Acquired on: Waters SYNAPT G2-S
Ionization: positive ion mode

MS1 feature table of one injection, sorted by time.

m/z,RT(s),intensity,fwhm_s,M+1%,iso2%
133.031,252,6.8e2,10,-,-
156.032,252,6.5e2,9,-,-
224.112,252,6.4e2,14,-,-
245.149,252,5.8e2,16,-,-
285.100,252,5.4e2,8,-,-
179.082,252,5.3e2,5,-,-
122.025,252,5.3e2,9,-,-
142.086,252,5.0e2,11,-,-
163.112,252,4.8e2,13,-,-
227.101,252,4.8e2,7,-,-
259.163,252,4.7e2,9,-,-
287.159,252,4.7e2,7,-,-
317.096,252,4.6e2,9,-,-
166.098,252,4.5e2,11,-,-
414.004,252,4.5e2,11,-,-
166.049,252,4.5e2,7,-,-
558.086,252,4.4e2,5,-,-
206.102,253,1.9e3,7,-,-
132.138,253,1.6e3,4,-,-
150.056,253,1.6e3,11,-,-
181.133,253,1.2e3,10,-,-
310.127,253,1.1e3,6,-,-
154.049,253,1.0e3,8,-,-
152.034,253,8.4e2,11,-,-
164.081,253,6.7e2,4,-,-
477.101,253,5.6e2,17,-,-
656.089,253,5.6e2,5,-,-
281.047,253,5.2e2,8,-,-
182.081,253,5.1e2,10,-,-
169.060,253,4.5e2,10,-,-
240.159,254,1.5e3,9,-,-
307.122,254,8.5e2,5,-,-
315.064,254,6.7e2,7,-,-
283.138,254,6.5e2,9,-,-
531.074,254,5.0e2,7,-,-
759.605,255,6.0e2,6,-,-
301.070,255,5.5e2,14,-,-
611.180,255,5.3e2,32,-,-
181.097,255,4.9e2,9,-,-
539.017,255,4.7e2,7,-,-
